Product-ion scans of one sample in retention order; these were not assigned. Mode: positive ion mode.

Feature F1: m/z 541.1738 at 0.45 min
high (> 50 %): 541.1728
mid (10–50 %): 379.1208
low (≤ 10 %): 172.0946, 189.1209, 277.0018, 279.0704, 288.0769, 376.1165

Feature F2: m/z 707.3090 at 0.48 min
high (> 50 %): 189.1231
mid (10–50 %): 172.0957, 190.1255
low (≤ 10 %): 105.0660, 143.1167, 171.1134, 173.0983, 272.0616, 353.0875, 365.1058

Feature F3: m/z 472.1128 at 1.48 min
high (> 50 %): 139.0385
mid (10–50 %): 123.0436, 165.0538, 219.0175, 237.0255, 334.0792
low (≤ 10 %): 140.0428, 147.0434, 207.0621, 258.0587, 273.0759, 291.0882, 337.0937, 371.0631

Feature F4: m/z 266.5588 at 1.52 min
high (> 50 %): 139.0380
mid (10–50 %): 105.0337, 162.0913
low (≤ 10 %): 98.9744, 110.9730, 111.0414, 116.9850, 123.0435, 134.9942, 140.0410, 201.0070, 227.0236, 245.0407, 251.0257

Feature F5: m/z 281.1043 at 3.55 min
high (> 50 %): 180.0210
mid (10–50 %): 152.0270, 182.0172, 222.0298
low (≤ 10 %): 60.0839, 117.0590, 143.0721, 178.0387, 181.0220

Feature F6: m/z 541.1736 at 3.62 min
high (> 50 %): 541.1736
mid (10–50 %): 379.1216
low (≤ 10 %): 345.1938, 347.0990

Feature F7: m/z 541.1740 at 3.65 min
high (> 50 %): 541.1724
mid (10–50 %): 379.1230
low (≤ 10 %): 279.0748, 288.0744

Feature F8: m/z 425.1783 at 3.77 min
high (> 50 %): 425.1779
low (≤ 10 %): 158.9963, 161.1337, 177.1270, 185.0412, 203.0520, 207.1363, 263.1245, 297.1009, 315.1133, 339.1130, 357.1207, 358.1237

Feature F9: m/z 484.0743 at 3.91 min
high (> 50 %): 303.0490, 395.0295
mid (10–50 %): 304.0550, 359.0115, 377.0177, 465.0993
low (≤ 10 %): 237.0286, 302.9811, 305.0544, 340.9942, 378.0235, 396.0340, 397.0326, 466.1062

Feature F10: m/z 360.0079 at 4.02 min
high (> 50 %): 315.1093
mid (10–50 %): 279.0923, 297.0994, 316.1153, 333.1193
low (≤ 10 %): 243.0850, 251.0973, 261.0758, 269.1079

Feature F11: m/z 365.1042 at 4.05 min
high (> 50 %): 315.1100
mid (10–50 %): 203.0518, 279.0896, 297.1016, 316.1151, 333.1217
low (≤ 10 %): 185.0423, 260.0508, 261.0774, 269.0901, 271.1199, 365.1028

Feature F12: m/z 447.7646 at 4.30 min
high (> 50 %): 445.2055
mid (10–50 %): 287.0548, 333.0799, 446.2064
low (≤ 10 %): 288.0714, 303.0462, 335.0883, 445.1031

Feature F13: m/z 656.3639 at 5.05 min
high (> 50 %): 344.2578
mid (10–50 %): 345.2627, 362.2674
low (≤ 10 %): 182.1141, 196.1335, 224.1656, 234.1511, 248.1631, 346.2655, 363.2709

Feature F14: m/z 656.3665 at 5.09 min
high (> 50 %): 344.2587
mid (10–50 %): 345.2599, 362.2690
low (≤ 10 %): 182.1186, 234.1472, 248.1607, 260.1632, 345.2210, 346.2669, 348.1648, 363.2740

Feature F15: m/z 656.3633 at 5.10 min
high (> 50 %): 344.2574
mid (10–50 %): 345.2594, 362.2687
low (≤ 10 %): 135.1168, 196.1306, 210.1463, 224.1633, 236.1626, 248.1646, 250.1822, 260.1653, 363.2764

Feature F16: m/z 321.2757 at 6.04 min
high (> 50 %): 209.1505
mid (10–50 %): 210.1543, 321.2747
low (≤ 10 %): 127.0726, 139.0713

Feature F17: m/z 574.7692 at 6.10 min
high (> 50 %): 481.0872
mid (10–50 %): 127.0384, 279.0384, 335.0276, 425.0964, 482.0895, 541.1063, 563.2585, 563.7617
low (≤ 10 %): 175.1475, 203.1776, 261.0265, 499.0930, 564.2618

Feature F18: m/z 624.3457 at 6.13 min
high (> 50 %): 622.0287
mid (10–50 %): 540.0042
low (≤ 10 %): 477.9892, 558.0151

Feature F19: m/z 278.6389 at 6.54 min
high (> 50 %): 184.0733
mid (10–50 %): 104.1064, 112.9898, 124.9999, 130.9985, 136.9316, 149.0089, 154.9416, 172.9519, 180.9575, 190.9597, 198.9666, 216.9799, 228.9782

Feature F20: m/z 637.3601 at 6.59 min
high (> 50 %): 473.1974
mid (10–50 %): 455.1839, 474.2011, 635.2528
low (≤ 10 %): 146.0611, 245.1296, 286.9888, 455.6913, 456.1927, 461.1971, 475.2051, 477.1890

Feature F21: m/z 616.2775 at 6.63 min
high (> 50 %): 337.2749
mid (10–50 %): 265.0068, 283.0188, 338.2785, 439.2258, 457.2304, 539.9977
low (≤ 10 %): 123.1171, 176.9945, 203.0539, 245.2313, 319.2610, 357.0619, 377.2749

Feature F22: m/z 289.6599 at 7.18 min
high (> 50 %): 184.0723
mid (10–50 %): 104.1074, 112.9873, 124.9985, 149.0135, 154.9428, 198.9681, 214.9401, 216.9790, 228.9788, 240.0979, 256.0029, 270.9667, 274.0115

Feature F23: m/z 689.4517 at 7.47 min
high (> 50 %): 184.0726
mid (10–50 %): 689.4548
low (≤ 10 %): 185.0724

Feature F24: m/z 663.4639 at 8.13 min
high (> 50 %): 663.4658
mid (10–50 %): 184.0706, 519.4031, 622.0287
low (≤ 10 %): 133.0852, 520.4091, 521.4068

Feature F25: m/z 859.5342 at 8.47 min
high (> 50 %): 283.0190, 599.5046
mid (10–50 %): 184.0730, 337.2750, 577.5223, 578.5245, 600.5065, 601.5205, 602.5251, 603.5364, 604.5397, 859.5311
low (≤ 10 %): 263.2353, 284.0234

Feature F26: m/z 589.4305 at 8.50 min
high (> 50 %): 589.4288
mid (10–50 %): 411.3640
low (≤ 10 %): 133.0867, 412.3647, 429.3711, 587.5416

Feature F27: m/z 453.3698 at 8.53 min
high (> 50 %): 172.0964, 189.1214
mid (10–50 %): 105.0632, 143.1178, 351.3016, 352.2835
low (≤ 10 %): 171.1119, 184.0702, 369.3107

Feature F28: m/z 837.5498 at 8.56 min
high (> 50 %): 184.0731, 577.5199
mid (10–50 %): 578.5224
low (≤ 10 %): 185.0769, 239.2355, 265.2520, 313.2732, 575.5068, 576.5094, 579.5273, 834.5889, 835.5868

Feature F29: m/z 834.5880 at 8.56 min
high (> 50 %): 184.0730, 577.5200
mid (10–50 %): 578.5247, 834.5874
low (≤ 10 %): 185.0770, 239.2369, 265.2539, 575.5048, 576.5050, 579.5236, 832.5651

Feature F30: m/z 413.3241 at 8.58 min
high (> 50 %): 413.3250
mid (10–50 %): 337.2029
low (≤ 10 %): 86.0966, 184.0717, 338.2086, 339.2218, 357.2378, 397.3978

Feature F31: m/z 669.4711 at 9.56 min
high (> 50 %): 669.4705
low (≤ 10 %): 262.2524, 283.2592, 317.2061, 327.2883, 333.2001, 335.2188, 391.2453, 397.2213, 575.5029, 666.4966, 666.5872, 667.4108, 667.4510

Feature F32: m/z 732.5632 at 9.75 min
high (> 50 %): 184.0729, 595.4727
mid (10–50 %): 552.4995, 596.4755
low (≤ 10 %): 121.1011, 185.0752, 261.2214, 262.2538, 280.2655, 304.2635, 335.2589, 534.4872, 553.5046, 570.5095

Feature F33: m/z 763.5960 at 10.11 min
high (> 50 %): 184.0730
mid (10–50 %): 185.0762, 760.5837
low (≤ 10 %): 186.0776, 761.5884

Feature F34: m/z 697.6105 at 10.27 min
high (> 50 %): 559.4729
mid (10–50 %): 175.1067, 560.4757, 576.5370
low (≤ 10 %): 121.1015, 140.0706, 157.0969, 225.2208, 304.2642, 337.2747, 561.4760, 577.5419, 661.5877, 679.6022

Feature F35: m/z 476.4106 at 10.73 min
high (> 50 %): 167.0685, 431.3511
mid (10–50 %): 151.0752, 165.0548, 168.0722, 193.0847, 207.1002, 217.1189, 432.3559
low (≤ 10 %): 177.0882, 179.0672, 181.0865, 203.1052, 221.1179

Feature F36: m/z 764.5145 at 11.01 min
high (> 50 %): 184.0728
mid (10–50 %): 120.9657, 164.0075, 185.0762, 599.5036, 621.4862, 622.4916, 719.4610, 762.5052
low (≤ 10 %): 439.2238, 600.5051, 720.4672, 761.5876, 764.5063

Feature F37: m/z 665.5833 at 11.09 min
high (> 50 %): 662.5706
mid (10–50 %): 140.0716, 175.1062, 544.5120, 562.5174, 663.5724
low (≤ 10 %): 104.0702, 128.0699, 157.0972, 158.0815, 491.4838, 545.5106, 647.5759, 649.5955

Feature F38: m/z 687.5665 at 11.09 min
high (> 50 %): 687.5655
mid (10–50 %): 384.3260, 386.3443
low (≤ 10 %): 385.3279, 387.3450, 401.3552, 402.3572, 403.3681, 563.5461, 603.5352, 667.6149, 668.6161, 684.5502, 685.5500

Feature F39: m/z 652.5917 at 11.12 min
high (> 50 %): 104.0700, 337.2739, 478.4278, 531.5178, 551.3196, 616.5685, 618.5680
mid (10–50 %): 263.2308, 495.2717, 508.4452, 532.5140, 617.5190, 617.5663

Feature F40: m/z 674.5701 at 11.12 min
high (> 50 %): 674.5677
mid (10–50 %): 576.5193, 672.5468
low (≤ 10 %): 175.1079, 575.5061, 577.5213, 630.3668, 631.3802, 671.5156

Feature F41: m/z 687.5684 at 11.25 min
high (> 50 %): 687.5653
low (≤ 10 %): 101.0694, 685.5391

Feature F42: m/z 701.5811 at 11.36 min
high (> 50 %): 701.5810
low (≤ 10 %): 184.0731, 561.4893, 562.4931, 601.5220, 616.5272

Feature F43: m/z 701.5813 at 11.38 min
high (> 50 %): 701.5807
low (≤ 10 %): 245.2271, 265.2580, 299.2643, 337.2722, 561.4888, 562.4215, 562.4919, 601.5181, 602.5192, 603.5410, 604.5376, 616.5384, 617.5294

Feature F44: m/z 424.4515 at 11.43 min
high (> 50 %): 424.4514
mid (10–50 %): 200.2003
low (≤ 10 %): 102.0919, 116.1033, 172.1707, 201.2043, 228.2322, 256.2653, 257.2670, 284.2921, 422.4289

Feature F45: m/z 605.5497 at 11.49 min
high (> 50 %): 605.5542
mid (10–50 %): 95.0851, 135.1178, 265.2519
low (≤ 10 %): 104.0715, 109.1024, 111.1164, 123.1159, 137.1267, 267.2613, 574.5641, 603.5586

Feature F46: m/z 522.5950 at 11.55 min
high (> 50 %): 522.5991
low (≤ 10 %): 520.5847

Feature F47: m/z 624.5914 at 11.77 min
high (> 50 %): 622.0298
mid (10–50 %): 540.0068, 588.5729, 623.0327
low (≤ 10 %): 104.0704, 477.9903, 558.0157, 589.5780, 606.5871

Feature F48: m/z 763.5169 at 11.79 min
high (> 50 %): 101.0712, 184.0727
mid (10–50 %): 164.0080, 621.4851
low (≤ 10 %): 102.0721, 120.9670, 599.4998, 622.4908, 719.4601, 720.4594, 760.5872, 763.5087

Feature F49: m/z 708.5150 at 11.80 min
high (> 50 %): 495.2656, 551.3300, 607.3912, 663.4545, 664.4603
mid (10–50 %): 496.2709, 552.3302, 608.3951, 665.4649
low (≤ 10 %): 439.2106, 497.2722, 553.3425, 609.3925, 708.5204

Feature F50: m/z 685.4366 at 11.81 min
high (> 50 %): 685.4366

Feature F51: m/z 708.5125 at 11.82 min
high (> 50 %): 495.2667, 551.3288, 607.3922, 663.4540
mid (10–50 %): 496.2695, 552.3333, 608.3954, 664.4583, 665.4616
low (≤ 10 %): 439.2056, 440.2100, 497.2698, 553.3344, 609.4018

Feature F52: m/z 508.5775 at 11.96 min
high (> 50 %): 256.2600, 284.2963, 506.5684
mid (10–50 %): 285.2983

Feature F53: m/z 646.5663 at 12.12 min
high (> 50 %): 644.5602
mid (10–50 %): 646.5698

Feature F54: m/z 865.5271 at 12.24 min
high (> 50 %): 593.2758, 865.5266
mid (10–50 %): 533.2556, 534.2599, 592.2676, 594.2784
low (≤ 10 %): 548.2791, 595.2827

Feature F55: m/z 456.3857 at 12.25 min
high (> 50 %): 456.3830
mid (10–50 %): 190.0889, 453.4844

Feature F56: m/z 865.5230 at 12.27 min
high (> 50 %): 593.2770, 865.5284
mid (10–50 %): 533.2561, 534.2548, 592.2682, 594.2782
low (≤ 10 %): 184.0711, 595.2836

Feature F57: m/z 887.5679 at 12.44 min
high (> 50 %): 887.5677
low (≤ 10 %): 184.0721, 283.0186, 575.2612, 591.2616, 592.2743, 593.2644, 608.2576, 609.2692, 827.5457, 869.5492, 885.5579

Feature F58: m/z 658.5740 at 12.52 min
high (> 50 %): 658.5745

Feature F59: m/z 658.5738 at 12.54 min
high (> 50 %): 658.5740

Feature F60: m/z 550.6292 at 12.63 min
high (> 50 %): 550.6285
low (≤ 10 %): 550.5471

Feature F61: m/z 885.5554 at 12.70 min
high (> 50 %): 885.5538
mid (10–50 %): 575.2637
low (≤ 10 %): 184.0729, 283.0172, 515.2463, 576.2705, 607.2533, 609.2738, 883.5313

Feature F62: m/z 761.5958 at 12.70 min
high (> 50 %): 184.0727
mid (10–50 %): 185.0762, 498.3818, 758.5696, 761.6069
low (≤ 10 %): 186.0780, 759.5798

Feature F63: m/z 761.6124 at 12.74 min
high (> 50 %): 184.0728
mid (10–50 %): 185.0758, 498.3814, 761.6084
low (≤ 10 %): 186.0804, 499.3790, 758.5675, 759.5773

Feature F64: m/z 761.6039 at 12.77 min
high (> 50 %): 184.0733
mid (10–50 %): 185.0767, 498.3784, 761.6118
low (≤ 10 %): 186.0771, 499.3839, 758.5684, 759.5771

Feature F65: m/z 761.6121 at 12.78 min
high (> 50 %): 184.0731
mid (10–50 %): 185.0770, 498.3782, 761.6110
low (≤ 10 %): 186.0763, 236.1469, 480.3683, 499.3845, 758.5672, 759.5738

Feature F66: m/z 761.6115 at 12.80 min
high (> 50 %): 184.0732
mid (10–50 %): 185.0755, 498.3787, 761.6122
low (≤ 10 %): 186.0764, 236.1478, 480.3683, 499.3813, 758.5623, 759.5719

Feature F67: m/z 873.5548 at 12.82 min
high (> 50 %): 595.2561, 873.5516
mid (10–50 %): 535.2337, 594.2477, 596.2576, 597.2742
low (≤ 10 %): 184.0724, 536.2430, 621.4781, 804.5601

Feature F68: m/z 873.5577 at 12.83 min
high (> 50 %): 595.2540, 873.5534
mid (10–50 %): 535.2313, 536.2337, 594.2515, 596.2586
low (≤ 10 %): 146.9827, 537.2382, 597.2656, 804.5529

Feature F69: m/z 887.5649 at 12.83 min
high (> 50 %): 887.5674
mid (10–50 %): 609.2750, 885.5607
low (≤ 10 %): 283.0193, 531.2394, 575.2755, 591.2559, 592.2443, 606.2455, 607.2516, 608.2676, 610.2667, 883.5358, 884.5364

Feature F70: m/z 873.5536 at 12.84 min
high (> 50 %): 595.2553, 873.5519
mid (10–50 %): 535.2345, 536.2348, 594.2490, 596.2580
low (≤ 10 %): 184.0739, 537.2390, 597.2585, 804.5572, 805.5583

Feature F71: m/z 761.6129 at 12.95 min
high (> 50 %): 184.0730
mid (10–50 %): 185.0760, 498.3802, 758.5635, 761.6124
low (≤ 10 %): 186.0788, 236.1487, 480.3679, 499.3827

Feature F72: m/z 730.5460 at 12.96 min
high (> 50 %): 184.0736
mid (10–50 %): 474.3797, 730.5385
low (≤ 10 %): 185.0768, 236.1469, 475.3939, 496.3599, 587.5005, 727.4686

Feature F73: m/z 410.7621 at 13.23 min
high (> 50 %): 337.2048
mid (10–50 %): 163.0152, 319.1943, 338.2082, 355.2154
low (≤ 10 %): 86.0965, 124.9992, 184.0725, 216.9766, 339.2140, 356.2173

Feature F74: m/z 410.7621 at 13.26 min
high (> 50 %): 337.2047
mid (10–50 %): 163.0148, 319.1949, 338.2085, 355.2148
low (≤ 10 %): 86.0969, 124.9987, 184.0727, 198.9660, 216.9773, 320.1965, 339.2122

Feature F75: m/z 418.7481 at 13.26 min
high (> 50 %): 335.1659
mid (10–50 %): 86.0973, 124.9994, 163.0150, 184.0731, 256.0026, 331.1337, 333.1515, 336.1686, 351.1626, 353.1776
low (≤ 10 %): 181.0244, 255.0667, 334.1577

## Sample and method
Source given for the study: food metagenome
Mass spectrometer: maXis
Study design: Global FoodOmics survey of grain, nut, seed and legume foods, each extracted with ethanol and profiled by untargeted LC-MS/MS. The runs compare food types; no intervention is applied.
Preparation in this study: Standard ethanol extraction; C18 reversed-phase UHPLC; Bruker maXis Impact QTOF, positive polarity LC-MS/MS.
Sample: extract: ethanol; method: C18 RP-UHPLC, positive mode, maXis Impact; material: black lentil
Dataset: GFOP - Food - Plate11 grain nut
